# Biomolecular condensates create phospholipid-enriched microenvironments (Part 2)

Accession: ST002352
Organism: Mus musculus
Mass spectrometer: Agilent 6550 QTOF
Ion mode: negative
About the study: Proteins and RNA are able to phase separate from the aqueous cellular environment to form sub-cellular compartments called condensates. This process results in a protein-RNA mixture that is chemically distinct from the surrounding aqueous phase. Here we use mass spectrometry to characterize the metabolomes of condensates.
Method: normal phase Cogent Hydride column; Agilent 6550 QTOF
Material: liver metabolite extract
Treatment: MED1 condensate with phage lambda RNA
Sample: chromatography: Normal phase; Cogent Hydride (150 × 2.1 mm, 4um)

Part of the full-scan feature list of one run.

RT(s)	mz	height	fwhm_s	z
1375	409.937	2.0e4	106	-
1375	277.932	2.0e4	97	-
1375	769.809	2.0e4	81	-
1375	542.856	1.7e4	71	-
1375	707.840	1.6e4	85	-
1375	575.874	1.6e4	80	-
1375	668.830	1.5e4	68	-
1375	426.907	1.4e4	21	-
1375	529.886	1.3e4	86	-
1375	661.839	1.2e4	59	-
1375	583.849	1.1e4	44	-
1375	388.394	1.1e4	27	-
1375	571.848	1.0e4	36	-
1375	545.356	8.9e3	25	-
1375	360.902	8.9e3	33	-
1375	634.840	8.8e3	18	-
1376	363.933	3.7e4	155	-
1376	796.803	3.2e4	119	-
1376	690.834	3.2e4	112	-
1376	427.383	2.3e4	75	-
1376	496.902	2.0e4	94	-
1376	306.909	1.8e4	90	-
1376	397.918	1.3e4	17	-
1376	384.901	1.3e4	70	-
1376	811.813	1.1e4	57	-
1376	577.871	1.0e4	45	-
1376	353.393	9.1e3	20	-
1376	700.817	9.1e3	13	-
1376	874.781	8.2e3	16	-
1376	750.806	8.0e3	17	-
1376	687.824	7.8e3	15	-
1376	644.336	7.6e3	16	2
1377	247.941	3.9e4	127	-
1377	665.835	3.8e4	123	-
1377	664.837	2.3e4	81	-
1377	501.374	2.1e4	70	-
1377	332.914	2.0e4	103	-
1377	449.886	1.5e4	16	-
1377	646.830	1.4e4	63	-
1377	478.872	1.4e4	55	-
1377	768.811	1.4e4	66	-
1377	502.373	1.3e4	55	-
1377	900.777	1.2e4	71	-
1377	772.805	1.0e4	35	-
1377	565.858	9.9e3	35	-
1377	95.980	8.6e3	13	-
1377	434.391	8.3e3	24	-
1377	517.858	8.1e3	16	-
1377	397.399	8.0e3	24	-
1377	670.834	7.9e3	16	-
1377	198.955	4.5e4	369	-
1377	248.939	3.2e4	119	-
1377	294.890	2.9e4	140	-
1377	285.989	2.7e4	76	-
1377	378.943	2.5e4	121	-
1377	427.883	2.4e4	79	1
1377	552.863	1.8e4	66	-
1377	553.863	1.8e4	69	-
1377	449.386	1.6e4	70	-
1377	418.878	1.4e4	68	-
1377	656.837	1.4e4	68	-
1377	752.799	1.4e4	70	-
1377	544.356	1.4e4	53	-
1377	771.806	1.3e4	65	-
1377	434.889	1.3e4	66	-
1377	585.862	1.2e4	70	-
1377	704.846	1.2e4	68	-
1377	530.875	1.1e4	76	-
1377	500.376	1.0e4	47	-
1377	793.809	9.8e3	30	-
1377	261.956	9.2e3	56	-
1377	655.838	8.4e3	13	-
1377	201.990	8.2e3	20	-
1377	314.903	7.4e3	9	-
1377	664.341	7.2e3	11	-
1377	739.811	6.6e3	14	-
1378	275.936	3.0e4	115	-
1378	605.861	2.5e4	97	-
1378	576.872	2.2e4	90	-
1378	420.918	2.2e4	117	-
1378	510.877	1.9e4	100	-
1378	392.929	1.9e4	98	-
1378	680.846	1.8e4	76	-
1378	488.876	1.6e4	71	-
1378	569.848	1.6e4	81	-
1378	531.860	1.5e4	61	2
1378	448.892	1.3e4	63	-
1378	376.394	1.1e4	51	-
1378	526.892	1.0e4	75	-
1378	242.963	1.0e4	10	-
1378	615.850	9.9e3	17	-
1378	366.391	9.6e3	30	-
1378	621.838	7.6e3	14	-
1378	426.386	7.4e3	8	-
1380	499.895	4.4e4	136	-
1380	795.805	3.3e4	118	-
1380	500.889	3.2e4	114	-
1380	306.962	2.5e4	112	-
1380	667.832	2.3e4	82	-
1380	797.802	2.3e4	83	1
1380	501.880	2.0e4	80	-
1380	479.370	1.8e4	57	-
1380	395.870	1.8e4	19	-
1380	564.856	1.8e4	71	-
1380	509.879	1.8e4	97	-
1380	679.848	1.5e4	75	-
1380	674.821	1.1e4	59	-
1380	448.389	9.0e3	11	-
1380	898.780	8.9e3	31	-
1380	917.785	8.8e3	37	-
1380	467.907	8.1e3	9	-
1380	648.331	7.4e3	9	-
1380	902.775	6.8e3	12	-
1380	453.892	3.4e4	120	-
1380	487.878	2.8e4	108	-
1380	613.853	1.6e4	86	-
1380	407.903	1.6e4	98	-
1380	410.884	1.5e4	74	-
1380	695.827	1.4e4	71	-
1380	751.802	1.4e4	61	-
1380	518.852	1.4e4	65	-
1380	650.824	1.3e4	69	-
1380	657.837	1.3e4	59	2
1380	491.870	1.2e4	49	-
1380	481.888	1.1e4	34	-
1380	457.881	1.0e4	33	-
1380	643.838	8.7e3	16	-
1380	645.878	7.2e3	13	-
1380	688.829	6.8e3	5	-
1382	174.956	4.3e4	224	-
1382	693.828	4.1e4	130	-
1382	318.889	2.4e4	103	-
1382	375.903	2.2e4	90	-
1382	709.835	2.0e4	86	-
1382	710.836	1.6e4	84	-
1382	304.963	1.3e4	71	-
1382	814.810	1.3e4	69	-
1382	405.381	1.1e4	26	-
1382	568.854	8.8e3	18	-
1382	572.863	7.5e3	14	-
1382	613.353	7.2e3	13	-
1382	601.872	4.1e4	129	-
1382	365.930	3.9e4	152	-
1382	512.910	2.6e4	120	1
1382	604.862	2.5e4	100	-
1382	546.847	2.3e4	82	-
1382	706.843	2.3e4	103	-
1382	705.845	2.2e4	92	-
1382	560.864	2.2e4	88	-
1382	794.807	2.0e4	82	-
1382	557.866	1.7e4	80	-
1382	410.935	1.4e4	84	-
1382	810.816	1.2e4	71	-
1382	502.882	1.1e4	56	-
1382	422.951	1.1e4	79	-
1382	717.827	1.1e4	54	-
1382	524.891	1.0e4	66	-
1382	109.997	8.0e3	13	-
1382	678.844	7.5e3	18	-
1382	274.969	7.3e3	12	-
1382	719.822	7.2e3	9	-
1383	666.832	4.3e4	143	-
1383	406.903	4.1e4	149	-
1383	558.863	2.5e4	97	-
1383	278.929	2.3e4	117	-
1383	708.835	1.7e4	82	-
1383	426.902	1.5e4	73	-
1383	809.818	1.2e4	68	-
1383	604.350	1.0e4	24	-
1383	761.309	8.6e3	17	2
1383	753.802	8.4e3	27	-
1383	317.046	8.0e3	16	-
1383	773.806	7.0e3	9	-
1383	436.935	6.5e3	7	-
1384	361.899	3.4e4	124	-
1384	405.904	3.0e4	135	-
1384	376.910	3.0e4	124	1
1384	813.811	1.5e4	80	-
1385	304.927	2.4e4	130	-
1385	288.951	1.9e4	111	-
1385	381.977	1.8e4	97	-
1385	428.382	1.4e4	62	-
1385	197.958	1.3e4	91	-
1385	561.366	8.1e3	20	-
1385	191.020	7.6e3	10	-
1386	303.929	3.4e4	162	-
1386	466.870	2.3e4	97	-
1386	600.874	1.5e4	84	-
1386	418.378	1.3e4	51	-
1386	663.839	1.3e4	68	-
1386	300.937	1.1e4	78	-
1386	170.019	7.8e3	11	-
1386	156.946	7.7e3	15	-
1386	918.784	7.7e3	18	-
1386	262.954	7.7e3	13	-
1387	407.940	3.3e4	135	-
1387	570.845	2.0e4	84	-
1387	468.903	1.5e4	83	-
1387	716.828	8.7e3	31	-
1388	440.382	1.7e4	78	-
1388	812.811	1.4e4	67	-
1388	422.919	1.4e4	92	-
1388	324.918	1.3e4	75	-
1388	615.885	1.1e4	74	-
1388	329.030	1.1e4	18	-
1388	317.893	7.8e3	12	-
1388	627.863	7.6e3	13	-
1388	488.376	7.2e3	5	-
1389	293.946	1.7e4	89	-
1389	492.869	1.5e4	68	-
1389	156.021	1.3e4	68	-
1389	899.778	1.2e4	70	-
1389	711.835	9.2e3	38	-
1389	255.981	7.3e3	12	-
1390	397.918	1.1e4	12	-
1391	511.913	1.7e4	91	-
1392	314.055	1.3e4	75	-
1392	511.876	9.7e3	64	-
1392	90.986	9.6e3	69	-
1392	354.909	8.9e3	40	-
1392	467.909	7.4e3	5	-
1393	438.929	3.0e4	144	-
1393	901.776	8.6e3	38	-
1394	285.961	2.2e4	74	-
1394	873.782	8.2e3	22	-
1394	272.089	7.2e3	21	-
1395	96.977	1.0e4	70	-
1395	611.855	9.3e3	29	-
1395	339.924	8.8e3	6	-
1396	242.963	1.0e4	25	-
1396	464.924	8.3e3	26	-
1396	347.935	7.9e3	7	-
1397	191.020	7.6e3	4	-
1397	390.934	7.4e3	10	-
1401	200.953	1.3e4	86	-
1402	317.046	8.4e3	11	-
1402	918.785	7.7e3	7	-
1403	188.972	2.5e4	123	-
1404	434.389	7.8e3	5	-
1405	612.855	1.2e4	72	-
1407	439.926	1.3e4	68	-
1409	317.945	2.4e4	131	-
1409	341.003	1.5e4	87	-
1410	330.920	3.7e4	169	-
1410	168.989	1.0e4	27	-
1410	448.887	9.2e3	13	-
1411	331.959	7.4e3	9	-
1413	395.868	1.3e4	7	-
1414	283.264	7.6e3	19	-
1415	42.002	9.4e3	47	-
1416	419.920	1.7e4	95	-
1416	441.382	8.6e3	7	-
1417	156.003	2.7e4	252	-
1418	917.785	7.2e3	5	-
1421	542.902	1.7e4	100	-
1422	215.068	3.9e4	107	-
1422	631.862	1.1e4	73	-
1423	425.912	1.9e4	100	-
1426	527.890	2.4e4	118	-
1427	528.887	2.6e4	130	-
1427	980.016	8.6e3	35	-
1427	163.989	8.2e3	10	-
1428	168.989	1.1e4	7	-
1428	421.919	9.0e3	26	-
1428	339.925	8.4e3	35	-
1429	452.944	9.6e3	58	-
1429	289.273	9.6e3	9	-
1429	347.002	8.0e3	14	-
1430	437.932	2.0e4	109	-
1430	343.005	1.5e4	82	-
1430	414.879	7.6e3	10	-
1431	505.060	1.0e4	42	-
1432	285.980	2.5e4	26	-
1432	450.908	1.7e4	96	-
1432	61.017	1.5e4	99	-
1432	397.916	9.0e3	17	-
1434	211.974	1.3e4	86	-
1434	272.089	9.8e3	37	-
1434	347.935	9.4e3	36	-
1435	541.905	1.6e4	88	-
1435	390.938	9.7e3	43	-
1436	423.917	3.4e4	159	-
1436	487.050	1.4e4	82	-
1437	449.904	1.5e4	84	-
1437	632.860	1.1e4	80	-
1437	463.926	9.2e3	19	-
1437	255.981	8.2e3	15	-
1439	345.999	4.0e4	205	-
1439	226.987	2.3e4	154	-
1439	119.035	1.5e4	90	-
1441	233.078	2.9e4	101	-
1441	345.939	2.6e4	168	-
1442	505.061	1.0e4	9	-
1443	344.939	2.7e4	135	-
1443	464.925	9.5e3	41	-
1444	329.964	1.5e4	96	-
1445	191.020	9.7e3	43	-
1447	346.935	3.7e4	175	-
1448	330.960	2.9e4	168	-
1448	134.993	1.2e4	42	-
1448	329.924	1.0e4	77	-
1450	256.978	1.9e4	109	-
1450	318.942	1.8e4	102	-
1451	120.977	1.4e4	89	-
1453	1034.991	2.0e4	86	-
1453	255.233	1.2e4	83	-
1454	168.990	1.3e4	20	-
1458	360.951	2.3e4	146	-
1465	359.954	1.6e4	101	-
1469	68.995	1.7e4	104	-
1491	68.996	1.7e4	8	-
1498	262.069	3.4e4	124	-
1500	289.276	2.6e4	17	-
1518	137.992	2.1e4	207	-
1519	200.990	1.7e4	8	-
1519	226.990	1.7e4	50	-
1520	156.003	1.7e4	6	-
1522	256.978	1.8e4	44	-
1534	152.007	2.2e4	176	-
1543	167.019	1.9e4	51	-
1543	120.977	1.6e4	37	-
1547	300.986	1.5e4	36	-
1551	134.993	1.3e4	24	-
1551	123.012	1.1e4	17	-
1556	326.985	1.2e4	25	-
1560	193.017	1.9e4	24	-
1560	192.020	1.1e4	8	-
1560	311.969	1.0e4	16	-
1561	179.000	4.5e4	69	-
1561	178.004	2.3e4	46	-
1561	325.985	8.5e3	14	-
1562	335.047	3.3e4	52	-
1562	210.988	1.3e4	20	-
1562	156.003	9.3e3	9	-
1562	166.982	9.2e3	17	-
1563	357.029	1.1e4	14	-
1564	163.988	2.5e4	52	-
1564	649.119	8.7e3	7	-
1564	224.008	7.8e3	14	-
1564	294.016	6.0e3	9	-
1565	252.999	3.4e4	27	-
1565	208.992	3.2e4	36	-
1565	295.012	1.8e4	22	-
1565	209.991	1.1e4	19	-
1565	225.004	9.9e3	15	-
1565	103.004	8.0e3	13	-
1566	605.156	2.8e4	12	1
1566	207.995	2.2e4	33	-
1566	299.002	7.0e3	6	-
1567	627.138	1.7e4	13	-
1567	254.994	1.1e4	17	-
1567	298.006	9.2e3	11	-
1567	269.011	8.5e3	14	-
1567	321.008	6.2e3	7	-
1568	339.019	1.7e4	13	-
1568	133.010	7.7e3	12	-
1568	277.999	7.4e3	10	-
1568	323.003	7.4e3	8	-
1568	366.013	6.6e3	7	-
1569	340.013	2.7e4	14	-
1569	354.032	2.6e4	13	-
1569	253.999	1.2e4	16	-
1569	322.006	8.6e3	10	-
1569	338.022	7.2e3	7	-
1569	337.018	6.3e3	6	-
1569	132.014	4.9e3	5	-
1570	296.009	3.4e4	24	-
1570	297.006	3.4e4	21	-
1570	341.011	1.9e4	18	-
1570	355.028	1.8e4	13	-
1570	353.034	1.7e4	14	-
1570	151.021	1.7e4	12	-
1570	643.112	1.3e4	5	-
1570	239.032	1.3e4	9	-
1570	251.006	1.1e4	16	-
1570	118.037	8.7e3	10	-
1570	373.003	8.2e3	5	-
1570	303.056	7.8e3	5	-
1570	278.995	6.7e3	9	-
1570	352.035	6.1e3	6	-
1570	336.022	6.1e3	6	-
1571	148.028	4.3e4	11	-
1571	311.021	3.9e4	16	1
1571	304.053	2.7e4	8	-
1571	252.003	2.6e4	25	-
1571	309.028	2.5e4	16	-
1571	351.023	1.9e4	6	-
1571	163.041	1.9e4	12	-
1571	162.043	1.6e4	9	-
1571	259.049	1.5e4	8	-
1571	621.130	1.4e4	6	-
1571	238.037	1.3e4	11	-
1571	150.024	1.2e4	11	-
1571	231.051	9.1e3	9	-
1571	277.051	8.4e3	8	-
1571	276.054	8.2e3	6	-
1571	288.035	7.3e3	5	-
1571	376.986	4.4e3	7	-
1572	174.025	4.4e4	9	-
1572	131.014	4.2e4	12	-
